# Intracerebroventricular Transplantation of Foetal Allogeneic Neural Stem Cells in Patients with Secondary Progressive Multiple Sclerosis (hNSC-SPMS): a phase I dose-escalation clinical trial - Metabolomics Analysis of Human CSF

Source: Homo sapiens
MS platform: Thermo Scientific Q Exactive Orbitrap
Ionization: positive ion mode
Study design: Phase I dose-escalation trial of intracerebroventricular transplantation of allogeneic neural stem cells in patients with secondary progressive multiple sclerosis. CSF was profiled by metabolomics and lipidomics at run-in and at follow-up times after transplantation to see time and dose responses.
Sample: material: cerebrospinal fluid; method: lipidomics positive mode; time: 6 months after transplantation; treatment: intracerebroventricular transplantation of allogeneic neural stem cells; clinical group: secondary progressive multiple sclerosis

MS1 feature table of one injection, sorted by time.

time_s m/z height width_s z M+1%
81 561.1290 3.6e4 8 - -
81 281.9515 3.0e4 8 - -
81 203.0931 2.5e4 8 - -
82 486.0943 9.6e4 9 - -
82 251.1636 8.2e4 33 - -
82 404.9927 4.3e4 13 - -
82 290.2685 3.6e4 15 - -
82 277.1755 3.4e4 14 - -
82 183.0114 2.5e4 9 - -
83 496.3390 1.6e5 5 - -
83 279.1589 6.9e4 30 - -
83 568.1907 5.4e4 63 - -
83 349.0002 4.6e4 15 - -
83 269.2109 4.3e4 63 - -
83 158.0487 4.3e4 60 - -
83 179.0762 4.0e4 18 - -
83 284.2947 3.5e4 15 - -
83 468.3892 3.3e4 6 - -
83 204.9932 2.9e4 14 - -
83 198.9888 2.5e4 9 - -
83 363.9545 2.4e4 9 - -
85 185.0820 1.6e5 82 - -
85 301.1404 5.0e4 14 - -
85 158.1174 4.3e4 61 - -
85 255.2314 3.3e4 57 - -
85 614.4825 3.1e4 9 - -
85 305.1092 3.0e4 11 - -
85 199.0752 3.0e4 13 - -
85 286.0783 3.0e4 13 - -
85 527.3190 2.3e4 6 - -
86 466.2583 1.1e5 44 - -
86 326.0931 9.6e4 46 - -
86 185.0856 6.7e4 79 - -
86 269.2471 4.2e4 16 - -
86 303.0771 4.1e4 42 - -
86 218.1064 3.7e4 15 - -
87 556.1538 2.3e5 5 1 51
87 561.1100 2.2e5 6 1 51
87 521.1178 2.1e5 6 1 49
87 447.0987 2.1e5 10 1 35
87 577.0836 1.3e5 5 - -
87 522.3547 1.3e5 6 - -
87 465.1094 9.3e4 5 - -
87 457.3030 8.8e4 6 - -
87 503.0651 5.2e4 6 - -
87 313.1433 4.8e4 30 - -
87 705.2107 4.0e4 14 - -
87 140.9856 4.0e4 51 - -
89 487.0923 1.8e5 9 1 41
89 597.1802 1.4e5 6 1 48
89 669.2203 1.2e5 59 1 45
89 389.0152 5.9e4 15 - -
89 395.2255 5.9e4 29 - -
89 204.0899 4.9e4 76 - -
89 419.2617 4.6e4 32 - -
89 383.0469 3.9e4 39 - -
89 262.1494 3.4e4 13 - -
89 485.2724 3.4e4 14 - -
89 283.2627 3.4e4 32 - -
89 209.1278 2.5e4 10 - -
90 618.1003 2.0e5 8 - -
90 303.2525 1.7e5 5 - -
90 385.2429 1.5e5 5 - -
90 297.2032 6.0e4 6 - -
90 361.1013 4.0e4 15 - -
90 399.1771 3.6e4 18 - -
90 437.1672 3.4e4 6 - -
91 357.2996 2.7e5 16 1 21
92 633.1508 9.9e4 11 - -
92 184.0453 6.3e4 53 - -
92 632.1902 5.8e4 72 - -
92 173.1283 5.6e4 82 - -
93 192.9794 2.7e5 7 - -
93 177.1257 2.6e5 7 - -
93 243.0709 2.0e5 6 - -
93 359.0625 2.0e5 9 - -
93 125.1005 2.0e5 9 - -
93 289.0757 1.8e5 11 - -
93 247.0117 1.6e5 7 - -
93 290.0582 1.5e5 6 - -
93 267.9978 1.2e5 9 - -
93 438.6144 1.2e5 7 - -
93 234.0066 1.1e5 10 - -
93 286.0086 1.1e5 6 - -
93 269.9773 1.1e5 7 - -
93 361.0250 1.0e5 12 - -
93 538.1980 1.0e5 6 - -
93 291.0556 1.0e5 10 - -
93 273.0271 9.6e4 6 - -
93 255.1075 9.3e4 19 - -
93 206.0444 9.2e4 6 - -
93 133.0122 8.4e4 10 - -
93 415.0715 8.2e4 7 - -
93 273.0446 8.1e4 9 - -
93 358.0489 8.1e4 16 - -
93 558.1335 6.2e4 7 - -
95 253.0159 2.8e5 7 - -
95 288.0783 2.8e5 9 - -
95 194.0297 2.7e5 7 - -
95 230.9805 2.7e5 9 - -
